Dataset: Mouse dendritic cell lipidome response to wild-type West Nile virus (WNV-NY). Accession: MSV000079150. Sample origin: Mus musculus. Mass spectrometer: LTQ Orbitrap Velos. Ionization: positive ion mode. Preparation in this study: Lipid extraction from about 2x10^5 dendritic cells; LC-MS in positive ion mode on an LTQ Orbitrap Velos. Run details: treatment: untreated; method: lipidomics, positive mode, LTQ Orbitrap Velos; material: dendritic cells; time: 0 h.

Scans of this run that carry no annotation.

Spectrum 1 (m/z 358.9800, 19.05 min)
116.054:75
152.014:2
211.964:2
229.975:42
239.971:7
283.038:4
358.983:100

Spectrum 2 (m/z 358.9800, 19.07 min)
116.151:11
210.238:9
211.888:25
249.151:5
261.124:6
266.320:6
283.123:27
287.243:9
288.056:9
296.266:9
299.196:8
303.096:100
313.379:9
320.363:22
331.140:7
340.058:22
341.242:58
342.344:12

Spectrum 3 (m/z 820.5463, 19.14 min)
245.209:7
263.217:11
280.268:41
298.289:3
316.202:9
332.948:3
334.225:100
375.194:14
431.224:27
486.737:4
487.348:93
488.151:3

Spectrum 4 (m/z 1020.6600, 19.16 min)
327.352:20
431.189:24
487.401:18
531.313:43
532.334:62
533.398:100
534.549:58
661.931:19
723.664:6
920.951:18
965.421:15
975.558:10
986.156:10
1002.553:13
1003.914:30

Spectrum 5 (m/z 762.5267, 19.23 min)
133.086:3
184.075:8
259.209:3
276.235:7
319.113:7
375.174:100
429.208:2
431.237:58
487.301:12

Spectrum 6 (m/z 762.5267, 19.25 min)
276.171:12
375.149:5
431.199:20
487.264:100
745.568:3

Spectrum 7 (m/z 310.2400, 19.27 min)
135.121:2
154.912:3
164.189:3
170.041:3
180.149:2
181.029:59
212.238:2
236.150:12
237.053:100
254.139:6
256.285:5
275.276:20
278.274:7
292.293:60
293.198:79

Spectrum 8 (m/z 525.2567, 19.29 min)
279.118:6
353.286:7
412.287:6
435.333:11
465.297:6
466.708:7
469.202:94
470.172:11
481.304:38
482.359:25
489.089:9
493.396:11
506.394:12
507.422:59
508.428:21
516.204:100
516.994:35
518.028:7

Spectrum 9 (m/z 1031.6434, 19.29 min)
118.849:5
124.967:7
145.863:5
156.140:6
170.020:6
209.798:5
242.872:6
290.972:6
331.218:5
373.331:6
459.435:7
720.822:5
765.336:6
919.397:23
975.450:100

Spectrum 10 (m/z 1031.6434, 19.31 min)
411.382:3
513.348:3
529.511:2
546.482:3
618.057:4
901.440:2
918.319:3
919.485:8
958.392:2
974.549:6
975.561:100
976.614:15
989.635:3
1013.567:5
1014.796:11

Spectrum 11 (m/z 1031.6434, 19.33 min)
271.116:4
487.333:3
529.394:2
543.944:3
558.626:2
919.522:24
957.549:4
975.437:100
976.457:24
977.258:4
1013.613:7
1014.714:8
1031.637:22

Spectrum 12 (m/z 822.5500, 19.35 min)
245.225:3
263.265:6
280.239:24
281.277:7
318.283:5
334.264:12
335.285:15
336.243:53
375.254:16
376.189:2
431.267:34
432.276:7
487.290:100
488.355:15
489.386:17
549.602:3

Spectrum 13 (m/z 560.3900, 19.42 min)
431.294:19
487.238:100
502.423:2
525.069:4
542.749:5
543.362:20

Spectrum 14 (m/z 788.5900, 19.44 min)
184.092:9
247.115:6
265.239:8
266.194:10
282.232:100
283.219:85
284.298:47
300.262:41
301.298:52
302.334:13
432.282:7
487.541:6
488.379:23
489.432:22
732.503:12
770.565:32
771.453:5
772.434:6

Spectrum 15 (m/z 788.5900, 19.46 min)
184.108:5
247.249:9
265.241:5
282.333:100
283.255:79
284.251:38
300.298:40
301.271:39
302.301:20
487.461:13
488.409:23
489.334:17
603.444:6
731.947:10
732.598:23
770.568:47
771.438:15
772.312:7

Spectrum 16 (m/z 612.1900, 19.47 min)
159.082:4
163.017:3
193.043:4
213.165:6
215.145:13
223.054:33
243.177:5
260.994:4
271.208:27
279.117:100
335.180:53
357.071:4
407.008:6
483.042:16
509.096:2
539.104:83
565.157:13
595.167:95

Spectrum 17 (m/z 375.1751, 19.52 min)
263.049:41
319.112:100
375.175:69

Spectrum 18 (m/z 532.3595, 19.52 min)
319.112:12
375.175:100
431.238:34
487.301:5

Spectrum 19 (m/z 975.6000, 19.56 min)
263.058:6
319.165:12
320.113:7
321.170:2
375.163:45
376.170:55
377.218:16
431.259:41
432.246:49
433.316:22
486.506:3
487.366:63
488.326:100
489.349:64

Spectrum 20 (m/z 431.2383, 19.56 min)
263.049:13
319.112:65
375.175:100

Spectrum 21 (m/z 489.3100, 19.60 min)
376.209:7
377.192:11
431.506:3
432.325:30
433.271:100

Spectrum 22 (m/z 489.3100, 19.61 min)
376.190:7
377.142:12
431.227:2
432.240:30
433.230:100
434.085:2

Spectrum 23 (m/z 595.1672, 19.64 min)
159.052:2
215.114:4
223.098:4
271.217:11
279.109:16
335.167:35
388.976:10
407.023:8
483.081:18
509.116:11
539.123:100
565.191:57

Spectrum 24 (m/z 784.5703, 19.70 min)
245.247:3
263.242:3
281.198:5
298.227:100
298.998:2
487.343:18
728.510:51
765.490:2
766.538:39

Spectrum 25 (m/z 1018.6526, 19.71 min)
510.690:2
531.286:100
532.324:99
886.144:3
983.628:2

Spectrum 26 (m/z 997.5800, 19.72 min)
509.293:47
510.286:100
511.283:55

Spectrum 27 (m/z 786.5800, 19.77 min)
184.080:3
245.234:3
247.170:2
263.327:4
281.255:8
282.264:36
298.257:55
299.253:68
300.293:37
375.229:3
487.391:9
488.436:13
489.383:7
728.620:2
729.676:20
730.589:100
768.523:71
769.602:9

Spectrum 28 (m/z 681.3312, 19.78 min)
116.969:21
120.066:6
121.000:6
136.952:5
152.949:5
195.038:100
255.136:6
257.209:6
261.739:5
263.039:7
354.709:5
375.170:10
376.162:8
403.779:6
414.975:6
415.183:6
431.220:6
583.646:6

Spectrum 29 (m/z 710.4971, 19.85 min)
224.194:100
367.158:6
368.146:3
369.095:2
375.243:3
431.300:11
487.331:74
653.462:6
654.204:28
655.198:16
692.722:4
693.445:4
701.728:5

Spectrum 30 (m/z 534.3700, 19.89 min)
140.865:3
166.006:3
254.013:3
291.679:3
349.358:3
352.840:4
375.173:19
376.178:63
377.181:72
420.140:3
431.243:4
432.242:45
433.244:100
455.530:4
488.305:8
489.307:56
524.273:3
534.364:8

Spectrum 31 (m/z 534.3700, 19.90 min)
431.355:5
432.267:21
433.239:13
487.411:11
488.335:100
489.299:66
489.925:3

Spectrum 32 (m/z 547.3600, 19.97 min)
431.221:5
432.353:6
487.280:100
488.315:32
489.210:3
502.539:3
529.411:8
530.387:52
538.885:2

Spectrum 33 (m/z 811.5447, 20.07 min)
262.238:7
277.164:23
289.249:3
290.236:11
291.160:3
294.205:44
325.192:63
431.288:3
487.321:17
706.559:3
750.631:3
792.688:2
793.661:32
794.594:100

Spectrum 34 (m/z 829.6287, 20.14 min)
104.917:5
138.863:5
169.188:6
185.962:5
263.046:5
264.170:5
328.990:4
342.263:5
375.158:14
376.169:7
392.813:5
432.231:9
459.415:7
509.285:11
531.266:58
532.269:100
752.065:6
806.992:5

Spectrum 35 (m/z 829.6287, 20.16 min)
343.253:13
433.241:4
487.827:4
489.437:5
509.277:43
531.277:69
532.336:100
533.079:3
551.206:2
585.459:5
747.969:2
769.466:4
781.485:2
783.433:4
801.437:3
811.626:10
812.561:11
813.331:7

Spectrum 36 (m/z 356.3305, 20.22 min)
119.928:2
127.861:2
128.109:7
266.187:3
267.003:3
268.002:7
283.293:3
285.012:41
286.013:95
300.171:7
320.259:100
326.044:3
340.048:3

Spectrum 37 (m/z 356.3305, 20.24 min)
246.287:3
264.200:5
266.274:3
266.986:11
268.085:27
269.010:20
282.297:9
296.235:4
299.031:2
300.221:8
311.238:9
314.234:4
320.212:100
321.282:3
326.133:3
338.193:14
339.285:15
340.208:3

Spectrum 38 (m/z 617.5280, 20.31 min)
291.277:2
320.279:100
335.290:3
361.282:4
444.407:3
447.471:2
477.108:3
491.491:6
525.316:2
557.227:3
559.371:7
561.203:5
562.408:3
573.453:8
585.283:13
586.329:3
599.516:14
600.383:9

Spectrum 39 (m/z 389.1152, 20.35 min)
163.201:6
177.108:4
215.088:4
257.184:7
271.141:15
273.231:3
297.104:5
315.206:4
329.225:6
331.994:8
333.123:31
343.376:13
344.287:8
353.165:7
357.329:4
361.244:4
371.238:100
372.309:8

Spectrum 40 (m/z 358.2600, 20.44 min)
116.054:100
211.963:2
229.975:41
239.971:6
283.038:3

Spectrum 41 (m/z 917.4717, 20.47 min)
375.191:6
431.230:100
504.396:11
531.177:25
601.361:13
655.442:5
665.372:6
711.373:15
715.722:9
729.622:7
815.613:14
859.629:11
861.319:20
871.296:9
879.526:5
885.223:8
899.393:17
900.325:45

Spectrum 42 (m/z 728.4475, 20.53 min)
354.362:6
378.869:6
390.249:13
431.266:9
487.223:9
489.331:10
652.549:14
655.502:9
664.864:9
665.693:7
668.285:8
670.497:29
672.415:12
683.438:10
692.485:11
693.352:21
710.625:100
711.359:50

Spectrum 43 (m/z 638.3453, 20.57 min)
101.061:3
147.118:8
148.120:4
239.048:5
240.053:2
337.026:29
338.029:16
393.089:38
394.092:35
469.118:5
470.123:11
525.183:19
526.187:55
581.248:12
582.250:100

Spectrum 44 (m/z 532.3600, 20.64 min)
319.112:3
375.175:97
431.238:100
487.301:44
532.360:8

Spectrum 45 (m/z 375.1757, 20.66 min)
263.049:41
319.112:100
375.175:69

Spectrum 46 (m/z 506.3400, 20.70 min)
133.164:3
171.165:3
294.310:3
306.139:3
320.114:6
321.119:6
375.170:16
376.178:65
377.181:96
415.189:4
431.221:7
432.243:25
433.244:100
489.307:44
506.344:5

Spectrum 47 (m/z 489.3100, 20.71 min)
95.982:2
126.972:2
128.077:2
201.150:3
210.112:8
281.325:2
306.289:2
319.120:5
320.114:22
321.117:17
359.915:2
375.173:7
376.178:66
377.181:100
399.069:2
420.216:3
432.242:4
433.245:16

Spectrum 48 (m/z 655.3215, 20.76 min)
181.028:6
283.112:8
313.123:20
369.186:37
487.133:9
543.196:77
599.259:100
655.321:41

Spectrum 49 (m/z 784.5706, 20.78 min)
245.220:4
263.286:4
280.263:10
281.250:4
298.222:100
299.198:2
431.236:3
487.303:20
699.365:2
727.849:3
728.640:19
765.892:13
766.669:61

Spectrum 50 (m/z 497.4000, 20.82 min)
99.027:19
117.038:11
127.017:5
171.150:2
175.017:23
181.010:13
211.020:100
231.080:35
268.999:6
279.234:3
287.144:2
331.133:3
347.110:3
441.092:8
497.400:16

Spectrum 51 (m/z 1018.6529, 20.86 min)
239.184:10
244.186:5
499.198:3
531.291:100
532.366:76
561.046:6
568.074:8
632.189:11
648.808:5
693.455:8
775.319:5
812.378:6
852.897:5
918.688:11
922.458:5
962.525:8
987.859:9
1000.234:8

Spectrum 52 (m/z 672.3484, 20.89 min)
186.230:12
294.202:7
332.335:6
487.390:6
490.703:7
541.393:6
547.118:5
577.078:12
597.047:6
609.408:8
614.381:31
627.538:14
634.774:7
637.516:19
640.347:9
653.232:11
654.463:100
655.591:39

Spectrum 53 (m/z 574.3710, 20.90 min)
133.057:8
291.244:15
292.291:24
318.271:6
335.400:14
403.366:8
431.312:23
433.224:7
447.273:9
448.308:22
486.691:24
487.356:85
518.337:6
529.376:100
530.489:16
556.506:20
557.491:9
565.726:8

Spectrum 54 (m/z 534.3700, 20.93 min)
431.321:6
432.268:24
433.245:15
487.450:11
488.364:100
489.325:76

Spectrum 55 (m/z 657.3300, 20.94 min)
175.017:15
181.027:56
182.031:13
227.048:13
283.112:22
284.115:18
313.122:55
314.126:56
315.128:18
369.185:41
370.189:59
371.191:24
488.135:23
543.196:25
544.199:100
545.200:72
600.261:48
601.264:40

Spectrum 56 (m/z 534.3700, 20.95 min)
431.265:7
432.242:23
433.257:13
487.408:12
488.337:100
489.301:69

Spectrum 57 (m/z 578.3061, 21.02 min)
207.042:17
280.352:28
433.086:26
449.039:58
460.423:20
472.279:17
515.512:24
518.526:17
523.264:18
531.363:24
533.300:49
535.023:24
535.648:17
543.581:19
560.343:97
561.385:100
569.891:66
572.014:21

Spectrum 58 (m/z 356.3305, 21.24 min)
228.120:10
234.216:15
264.242:26
267.035:19
268.060:21
269.051:11
281.202:16
282.219:45
296.297:14
300.374:15
311.293:38
312.279:11
320.213:100
321.273:11
326.073:35
338.247:80
339.318:70
340.260:75

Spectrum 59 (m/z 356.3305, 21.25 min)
217.273:8
245.240:9
246.232:14
264.253:34
268.101:21
282.333:44
287.103:8
293.357:13
296.352:33
300.267:10
311.258:33
314.264:7
320.283:88
321.350:15
328.306:10
338.279:100
339.277:70
340.367:54

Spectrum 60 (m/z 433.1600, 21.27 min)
215.139:7
223.050:6
244.978:8
279.083:21
321.020:28
323.014:2
335.249:5
376.176:12
377.137:100
378.053:2
415.354:9
416.341:3

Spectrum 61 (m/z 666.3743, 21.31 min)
215.145:3
223.054:3
271.208:6
279.117:9
335.180:11
433.158:7
453.127:7
509.189:39
565.253:15
621.315:100

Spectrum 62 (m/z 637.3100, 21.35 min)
393.090:5
525.184:18
581.248:100
637.311:39

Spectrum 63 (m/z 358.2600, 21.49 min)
116.054:100
229.975:35
239.971:5
340.267:2
358.257:3

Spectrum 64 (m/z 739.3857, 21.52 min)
252.017:45
253.198:23
378.450:25
413.400:23
431.293:21
487.307:44
488.457:62
534.272:18
665.562:26
679.393:29
683.372:58
686.595:19
688.615:20
695.121:17
704.648:56
707.636:28
721.517:100
722.536:22

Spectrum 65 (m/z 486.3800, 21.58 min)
121.066:32
133.087:53
165.092:43
166.096:9
209.119:21
247.207:11
248.848:8
267.864:6
290.188:8
291.235:11
292.238:12
315.183:100
390.411:7
430.098:6
441.324:17
486.384:47

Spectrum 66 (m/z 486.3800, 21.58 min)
291.306:2
315.206:29
359.251:5
360.259:11
441.362:100
442.048:5

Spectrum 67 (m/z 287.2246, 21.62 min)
97.006:3
98.985:4
125.001:5
160.978:6
162.975:3
177.069:100
222.971:4
224.967:7
244.265:3
245.269:5
269.192:5

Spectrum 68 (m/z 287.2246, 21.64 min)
111.998:5
119.089:4
125.112:6
163.108:3
177.079:64
197.181:4
213.190:7
217.216:6
217.915:3
224.995:14
227.198:8
231.101:16
245.248:38
251.275:9
259.274:13
269.283:100
270.279:7
278.847:4

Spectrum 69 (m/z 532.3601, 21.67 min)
319.111:3
375.175:97
431.238:100
487.301:44
532.359:9

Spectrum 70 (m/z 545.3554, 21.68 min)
193.054:15
219.998:58
248.190:16
249.198:45
266.093:14
318.254:100
320.337:10
353.255:29
421.150:16
471.692:11
472.460:11
474.950:10
476.187:10
485.303:10
489.222:31
513.191:46
527.316:32
528.293:16

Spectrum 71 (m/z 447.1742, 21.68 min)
159.056:3
176.955:4
205.071:2
215.121:11
223.044:14
241.091:6
258.990:20
271.214:12
279.084:24
335.153:85
391.134:100

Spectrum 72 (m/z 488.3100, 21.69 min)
145.131:3
187.125:3
263.049:7
264.054:4
319.112:31
320.115:34
375.175:39
376.178:100
424.212:4
427.446:3
428.449:3
432.241:6

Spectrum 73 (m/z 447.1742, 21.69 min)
147.121:2
159.055:5
177.041:5
215.146:12
223.035:17
241.047:6
243.270:3
259.011:23
271.224:14
279.113:28
335.142:92
391.125:100
429.390:2

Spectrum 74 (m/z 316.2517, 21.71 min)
89.108:4
121.028:2
133.060:6
134.105:6
165.096:4
166.098:8
209.079:3
210.095:13
228.095:4
272.016:2
280.254:3
298.334:13
299.167:100
307.355:2
